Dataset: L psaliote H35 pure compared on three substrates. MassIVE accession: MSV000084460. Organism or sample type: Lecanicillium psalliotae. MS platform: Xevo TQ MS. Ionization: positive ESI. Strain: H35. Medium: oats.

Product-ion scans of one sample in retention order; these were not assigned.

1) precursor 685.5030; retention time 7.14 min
| m/z | rel. int. |
|---|---|
| 685.5020 | 68 |
| 626.5110 | 3 |
| 381.2626 | 7 |
| 378.3235 | 30 |
| 377.3211 | 100 |
| 355.0695 | 10 |
| 351.2509 | 7 |
| 311.1228 | 7 |
| 310.1148 | 60 |
| 297.2476 | 5 |
| 293.2279 | 7 |
| 281.0483 | 5 |
| 253.1926 | 6 |
| 252.1872 | 3 |
| 251.1841 | 7 |
| 251.1685 | 7 |
| 248.0922 | 25 |
| 175.0540 | 6 |
| 136.0626 | 38 |

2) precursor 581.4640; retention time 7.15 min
| m/z | rel. int. |
|---|---|
| 540.3342 | 4 |
| 539.3259 | 5 |
| 498.2804 | 4 |
| 497.2764 | 4 |
| 490.0629 | 4 |
| 451.4445 | 4 |
| 441.2226 | 3 |
| 425.2249 | 4 |
| 371.2152 | 3 |
| 331.2798 | 5 |
| 304.2563 | 8 |
| 303.2490 | 100 |
| 301.1562 | 4 |
| 285.2477 | 6 |
| 273.1652 | 5 |
| 240.1455 | 4 |
| 179.1318 | 7 |
| 177.1057 | 3 |
| 176.1358 | 3 |

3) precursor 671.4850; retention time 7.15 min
| m/z | rel. int. |
|---|---|
| 671.4838 | 100 |
| 611.4781 | 3 |
| 564.3455 | 3 |
| 459.2901 | 3 |
| 379.2500 | 5 |
| 379.2311 | 3 |
| 378.3446 | 2 |
| 378.3309 | 6 |
| 378.3152 | 5 |
| 377.3214 | 19 |
| 377.3028 | 4 |
| 357.0656 | 3 |
| 356.0756 | 2 |
| 353.1650 | 4 |
| 335.2179 | 3 |
| 319.2254 | 4 |
| 253.1866 | 4 |
| 251.1811 | 8 |
| 213.1667 | 2 |
| 213.1319 | 3 |
| 177.0865 | 2 |
| 169.0173 | 2 |

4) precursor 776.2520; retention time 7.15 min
| m/z | rel. int. |
|---|---|
| 774.4186 | 7 |
| 736.4897 | 7 |
| 430.0901 | 10 |
| 429.0834 | 10 |
| 402.1549 | 9 |
| 401.1488 | 6 |
| 400.1770 | 7 |
| 371.1112 | 7 |
| 357.0592 | 20 |
| 356.0647 | 45 |
| 355.0724 | 100 |
| 342.0209 | 10 |
| 341.0290 | 17 |
| 341.0132 | 19 |
| 328.1249 | 10 |
| 301.1398 | 7 |
| 296.0972 | 7 |
| 282.0503 | 18 |
| 281.0552 | 26 |
| 281.0368 | 10 |
| 267.0054 | 15 |
| 175.0312 | 7 |

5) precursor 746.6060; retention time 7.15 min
| m/z | rel. int. |
|---|---|
| 746.5952 | 100 |
| 728.5683 | 2 |
| 688.5254 | 7 |
| 687.5168 | 21 |
| 498.3787 | 3 |
| 496.3666 | 2 |
| 491.0570 | 2 |
| 490.0510 | 2 |
| 484.3575 | 7 |
| 481.3778 | 2 |
| 480.3712 | 2 |
| 468.3698 | 2 |
| 416.0381 | 2 |
| 415.0259 | 2 |
| 400.9942 | 4 |
| 341.1047 | 2 |
| 326.2063 | 2 |
| 312.0060 | 2 |
| 309.1529 | 2 |
| 267.0637 | 4 |
| 266.9915 | 1 |
| 181.1328 | 7 |

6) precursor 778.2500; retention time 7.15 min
| m/z | rel. int. |
|---|---|
| 776.6744 | 49 |
| 430.0999 | 32 |
| 402.1582 | 42 |
| 401.1328 | 45 |
| 358.0695 | 62 |
| 356.0648 | 64 |
| 355.0729 | 100 |
| 342.0193 | 41 |
| 341.0204 | 86 |
| 339.2785 | 31 |
| 305.1470 | 33 |
| 301.1387 | 33 |
| 299.2407 | 32 |
| 286.0127 | 35 |
| 281.0509 | 70 |
| 267.9816 | 36 |
| 263.2270 | 44 |
| 223.0653 | 47 |
| 195.1045 | 37 |
| 184.0725 | 65 |
| 149.1271 | 43 |
| 105.0697 | 36 |

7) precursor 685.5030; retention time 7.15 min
| m/z | rel. int. |
|---|---|
| 685.5025 | 43 |
| 378.3239 | 30 |
| 377.3201 | 100 |
| 311.1204 | 16 |
| 310.1151 | 92 |
| 293.2277 | 10 |
| 253.1968 | 5 |
| 252.1818 | 6 |
| 251.1765 | 11 |
| 249.0920 | 4 |
| 248.0915 | 36 |
| 183.1173 | 3 |
| 175.0615 | 8 |
| 137.0636 | 5 |
| 136.0625 | 40 |

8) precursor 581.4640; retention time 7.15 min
| m/z | rel. int. |
|---|---|
| 567.3700 | 7 |
| 565.4764 | 7 |
| 564.4935 | 7 |
| 563.4611 | 11 |
| 563.3672 | 6 |
| 540.3347 | 15 |
| 539.3513 | 17 |
| 539.3253 | 60 |
| 539.3029 | 17 |
| 523.4396 | 6 |
| 497.2679 | 39 |
| 388.2712 | 11 |
| 371.2274 | 11 |
| 306.2852 | 17 |
| 304.2654 | 8 |
| 304.2520 | 40 |
| 303.2486 | 100 |
| 288.2864 | 8 |
| 270.2377 | 6 |
| 229.1963 | 14 |
| 176.0722 | 6 |
| 133.0804 | 7 |

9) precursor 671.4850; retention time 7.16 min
| m/z | rel. int. |
|---|---|
| 671.4863 | 100 |
| 669.4683 | 1 |
| 655.5631 | 1 |
| 625.3801 | 2 |
| 612.5350 | 1 |
| 611.4541 | 3 |
| 603.3845 | 1 |
| 591.2379 | 1 |
| 552.3423 | 2 |
| 380.2436 | 3 |
| 379.2647 | 2 |
| 379.2436 | 12 |
| 378.3352 | 2 |
| 377.3271 | 5 |
| 377.3100 | 2 |
| 375.2683 | 1 |
| 353.1710 | 1 |
| 346.1561 | 1 |
| 336.2718 | 1 |
| 335.2197 | 2 |
| 236.0993 | 1 |
| 181.1116 | 1 |

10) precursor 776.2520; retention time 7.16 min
| m/z | rel. int. |
|---|---|
| 774.4175 | 14 |
| 758.5477 | 15 |
| 552.5541 | 13 |
| 497.3106 | 15 |
| 430.0826 | 19 |
| 429.0898 | 17 |
| 402.1573 | 32 |
| 401.1375 | 19 |
| 397.1117 | 18 |
| 375.4083 | 19 |
| 357.0684 | 31 |
| 356.0702 | 33 |
| 355.0701 | 100 |
| 342.0190 | 14 |
| 341.0194 | 33 |
| 283.0537 | 37 |
| 281.0507 | 30 |
| 270.2380 | 12 |
| 221.0799 | 32 |
| 187.0423 | 14 |
| 184.0701 | 20 |
| 67.0482 | 14 |

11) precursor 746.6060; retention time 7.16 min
| m/z | rel. int. |
|---|---|
| 688.5228 | 41 |
| 687.5594 | 5 |
| 687.5165 | 100 |
| 601.5028 | 5 |
| 575.4437 | 6 |
| 498.3509 | 6 |
| 490.0641 | 6 |
| 489.0486 | 10 |
| 486.3764 | 7 |
| 485.3665 | 12 |
| 484.3561 | 20 |
| 480.3589 | 11 |
| 469.3640 | 8 |
| 380.1948 | 5 |
| 356.0696 | 10 |
| 355.1140 | 6 |
| 341.0986 | 33 |
| 283.0501 | 7 |
| 281.0554 | 7 |
| 271.0772 | 7 |
| 236.1538 | 6 |
| 181.1312 | 14 |

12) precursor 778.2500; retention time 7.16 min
| m/z | rel. int. |
|---|---|
| 719.5160 | 36 |
| 693.5102 | 33 |
| 663.4073 | 23 |
| 661.3892 | 56 |
| 429.0877 | 22 |
| 403.1507 | 28 |
| 402.1584 | 49 |
| 401.1452 | 59 |
| 384.2418 | 31 |
| 377.3143 | 36 |
| 373.1260 | 33 |
| 357.0719 | 38 |
| 355.0735 | 100 |
| 324.1245 | 23 |
| 301.1367 | 56 |
| 281.0507 | 28 |
| 262.2572 | 23 |
| 217.1181 | 52 |
| 208.1171 | 29 |
| 184.0715 | 54 |
| 150.0532 | 25 |
| 149.1327 | 61 |

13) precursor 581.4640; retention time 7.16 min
| m/z | rel. int. |
|---|---|
| 581.4594 | 76 |
| 563.4562 | 18 |
| 541.3456 | 15 |
| 541.3141 | 13 |
| 540.3284 | 51 |
| 539.3228 | 100 |
| 498.2738 | 36 |
| 497.2802 | 23 |
| 485.3279 | 31 |
| 403.9896 | 13 |
| 402.9861 | 14 |
| 371.2240 | 19 |
| 343.0016 | 19 |
| 304.2583 | 27 |
| 304.2457 | 20 |
| 303.2606 | 37 |
| 303.2388 | 27 |
| 285.2435 | 15 |
| 284.2177 | 18 |
| 283.2106 | 16 |
| 229.1618 | 12 |
| 89.0627 | 14 |

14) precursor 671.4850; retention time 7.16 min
| m/z | rel. int. |
|---|---|
| 671.4854 | 100 |
| 658.3865 | 2 |
| 634.5356 | 1 |
| 630.5076 | 1 |
| 611.4583 | 4 |
| 562.5002 | 1 |
| 534.4404 | 1 |
| 393.3167 | 1 |
| 393.2657 | 2 |
| 391.2391 | 2 |
| 389.2340 | 1 |
| 380.2666 | 2 |
| 380.2484 | 2 |
| 379.2484 | 9 |
| 377.3194 | 2 |
| 357.1472 | 1 |
| 349.2723 | 2 |
| 335.2208 | 2 |
| 277.1482 | 1 |
| 267.9964 | 1 |
| 154.0835 | 1 |
| 133.0994 | 3 |

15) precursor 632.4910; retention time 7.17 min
| m/z | rel. int. |
|---|---|
| 632.4945 | 100 |
| 594.3829 | 1 |
| 593.3767 | 4 |
| 592.3770 | 10 |
| 378.3233 | 6 |
| 377.3205 | 15 |
| 354.2700 | 4 |
| 353.2673 | 18 |
| 351.2505 | 2 |
| 306.2786 | 2 |
| 293.2279 | 2 |
| 253.1951 | 2 |
| 251.1807 | 1 |
| 216.0634 | 4 |
| 216.0514 | 1 |

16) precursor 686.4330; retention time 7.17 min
| m/z | rel. int. |
|---|---|
| 686.4332 | 9 |
| 379.3320 | 5 |
| 378.3242 | 26 |
| 377.3205 | 76 |
| 311.1172 | 16 |
| 310.1138 | 100 |
| 293.2241 | 9 |
| 253.1934 | 10 |
| 252.1834 | 3 |
| 251.1786 | 8 |
| 249.0955 | 4 |
| 248.0939 | 10 |
| 183.1157 | 3 |
| 175.0602 | 11 |
| 137.0631 | 4 |
| 136.0617 | 63 |

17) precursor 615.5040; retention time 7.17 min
| m/z | rel. int. |
|---|---|
| 600.5214 | 7 |
| 599.5093 | 16 |
| 577.4217 | 13 |
| 575.3977 | 19 |
| 415.2414 | 9 |
| 378.3220 | 19 |
| 377.3223 | 88 |
| 339.2838 | 10 |
| 338.2940 | 18 |
| 337.2914 | 100 |
| 336.2919 | 10 |
| 335.2672 | 14 |
| 307.2365 | 10 |
| 293.2316 | 11 |
| 261.2204 | 8 |
| 252.1895 | 7 |
| 251.1799 | 8 |
| 245.2300 | 8 |
| 239.1864 | 7 |
| 212.1640 | 10 |
| 105.0713 | 9 |
| 81.0699 | 9 |

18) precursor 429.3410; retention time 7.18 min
| m/z | rel. int. |
|---|---|
| 415.0425 | 6 |
| 412.3596 | 16 |
| 411.3636 | 42 |
| 393.3672 | 22 |
| 393.3477 | 14 |
| 392.0864 | 9 |
| 391.2985 | 16 |
| 391.0804 | 100 |
| 343.0050 | 7 |
| 342.0128 | 9 |
| 341.0190 | 35 |
| 326.9563 | 6 |
| 311.2866 | 9 |
| 236.1214 | 6 |
| 215.1380 | 6 |
| 211.1503 | 14 |
| 199.1427 | 7 |
| 175.1165 | 8 |
| 159.1165 | 6 |
| 157.1062 | 6 |
| 107.0437 | 9 |
| 81.0710 | 7 |

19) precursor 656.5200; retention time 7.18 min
| m/z | rel. int. |
|---|---|
| 656.5212 | 100 |
| 377.3200 | 1 |
| 352.2562 | 2 |
| 351.2506 | 9 |
| 282.2815 | 1 |

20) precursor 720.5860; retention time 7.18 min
| m/z | rel. int. |
|---|---|
| 720.5754 | 100 |
| 703.5066 | 1 |
| 681.4073 | 1 |
| 678.4008 | 1 |
| 660.5884 | 1 |
| 500.3872 | 1 |
| 498.3783 | 2 |
| 496.3566 | 2 |
| 480.3677 | 1 |
| 479.2832 | 1 |
| 460.3632 | 6 |
| 460.3347 | 1 |
| 459.3462 | 1 |
| 458.3529 | 3 |
| 442.3599 | 1 |
| 440.3289 | 1 |
| 381.2616 | 1 |
| 352.3688 | 1 |
| 302.1805 | 1 |
| 286.0460 | 1 |
| 270.0729 | 1 |
| 157.1006 | 1 |

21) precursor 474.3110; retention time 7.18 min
| m/z | rel. int. |
|---|---|
| 456.3221 | 85 |
| 430.3063 | 100 |
| 363.1728 | 90 |
| 352.2325 | 54 |
| 350.2168 | 53 |

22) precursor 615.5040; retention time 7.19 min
| m/z | rel. int. |
|---|---|
| 615.5119 | 100 |
| 577.4112 | 1 |
| 575.4284 | 2 |
| 575.3810 | 2 |
| 574.1172 | 1 |
| 554.5053 | 1 |
| 378.3291 | 2 |
| 377.3244 | 7 |
| 377.2988 | 2 |
| 337.2874 | 10 |
| 335.2866 | 2 |
| 335.2733 | 3 |
| 335.2528 | 2 |
| 335.2154 | 4 |
| 279.2282 | 1 |
| 277.2191 | 2 |
| 260.2052 | 1 |
| 252.1813 | 1 |
| 221.2276 | 1 |
| 145.0641 | 1 |
| 119.0846 | 2 |
| 107.0845 | 2 |

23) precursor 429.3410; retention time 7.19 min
| m/z | rel. int. |
|---|---|
| 419.5139 | 8 |
| 411.3694 | 24 |
| 393.3475 | 16 |
| 392.0861 | 18 |
| 392.0741 | 8 |
| 391.2931 | 9 |
| 391.0773 | 100 |
| 383.3693 | 11 |
| 365.3324 | 9 |
| 345.0154 | 12 |
| 343.0088 | 9 |
| 342.0140 | 23 |
| 341.0302 | 17 |
| 341.0138 | 32 |
| 328.9586 | 9 |
| 326.9813 | 8 |
| 245.2188 | 14 |
| 182.1176 | 8 |
| 170.0069 | 9 |
| 165.0881 | 18 |
| 147.1247 | 11 |
| 67.0560 | 7 |

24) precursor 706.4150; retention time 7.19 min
| m/z | rel. int. |
|---|---|
| 706.4085 | 9 |
| 666.4038 | 5 |
| 665.4029 | 12 |
| 664.4042 | 14 |
| 664.3727 | 4 |
| 271.0755 | 14 |
| 270.0730 | 100 |

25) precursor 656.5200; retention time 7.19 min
| m/z | rel. int. |
|---|---|
| 656.5229 | 100 |
| 595.4257 | 1 |
| 459.2868 | 1 |
| 377.3192 | 2 |
| 352.2534 | 2 |
| 351.2491 | 11 |
| 262.0687 | 1 |

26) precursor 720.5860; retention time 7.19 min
| m/z | rel. int. |
|---|---|
| 720.5760 | 100 |
| 690.3462 | 1 |
| 685.5663 | 1 |
| 622.4897 | 2 |
| 613.2877 | 1 |
| 613.1301 | 1 |
| 570.4037 | 1 |
| 560.3420 | 1 |
| 553.5225 | 2 |
| 474.3639 | 2 |
| 460.3606 | 3 |
| 459.3428 | 1 |
| 458.3495 | 8 |
| 448.3369 | 1 |
| 442.3497 | 3 |
| 387.3230 | 1 |
| 352.3662 | 2 |
| 323.2257 | 1 |
| 286.0945 | 1 |
| 236.1514 | 1 |
| 226.1691 | 1 |
| 124.1182 | 2 |

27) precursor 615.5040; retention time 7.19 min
| m/z | rel. int. |
|---|---|
| 598.4909 | 16 |
| 577.4115 | 18 |
| 575.4113 | 19 |
| 554.5245 | 14 |
| 523.4502 | 14 |
| 378.3246 | 33 |
| 377.3222 | 100 |
| 375.3111 | 12 |
| 339.2960 | 13 |
| 338.2973 | 24 |
| 337.2970 | 65 |
| 337.2786 | 43 |
| 335.2798 | 30 |
| 335.2224 | 24 |
| 334.2831 | 12 |
| 333.2071 | 22 |
| 323.2600 | 13 |
| 293.2314 | 16 |
| 279.2318 | 15 |
| 254.1868 | 13 |
| 251.1747 | 19 |
| 240.1042 | 12 |

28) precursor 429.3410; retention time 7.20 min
| m/z | rel. int. |
|---|---|
| 415.1212 | 12 |
| 415.0425 | 28 |
| 411.3647 | 48 |
| 395.3363 | 13 |
| 393.3445 | 17 |
| 358.0760 | 12 |
| 348.3285 | 12 |
| 343.0233 | 22 |
| 343.0073 | 16 |
| 342.0137 | 23 |
| 341.0367 | 34 |
| 341.0180 | 100 |
| 315.2355 | 12 |
| 264.1953 | 12 |
| 232.1375 | 13 |
| 205.1188 | 16 |
| 165.0938 | 25 |
| 149.0939 | 16 |
| 135.1191 | 16 |
| 125.1289 | 13 |
| 93.0697 | 13 |
| 73.0491 | 11 |

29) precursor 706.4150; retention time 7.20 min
| m/z | rel. int. |
|---|---|
| 706.4221 | 10 |
| 666.4108 | 4 |
| 665.4011 | 25 |
| 664.3956 | 34 |
| 629.4423 | 3 |
| 608.3718 | 6 |
| 472.3690 | 5 |
| 367.2434 | 3 |
| 271.0779 | 17 |
| 271.0646 | 6 |
| 270.0730 | 100 |
| 209.1813 | 3 |

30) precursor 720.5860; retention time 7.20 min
| m/z | rel. int. |
|---|---|
| 720.5755 | 100 |
| 702.5455 | 1 |
| 678.3527 | 2 |
| 661.5353 | 2 |
| 661.3720 | 2 |
| 638.5087 | 2 |
| 613.1024 | 2 |
| 609.3305 | 2 |
| 563.3862 | 2 |
| 498.3735 | 2 |
| 496.3617 | 2 |
| 460.3801 | 4 |
| 460.3548 | 5 |
| 458.3511 | 4 |
| 445.3080 | 2 |
| 442.3534 | 2 |
| 441.3339 | 2 |
| 346.1638 | 2 |
| 262.2578 | 2 |
| 225.0364 | 2 |
| 203.0413 | 2 |
| 145.0343 | 3 |
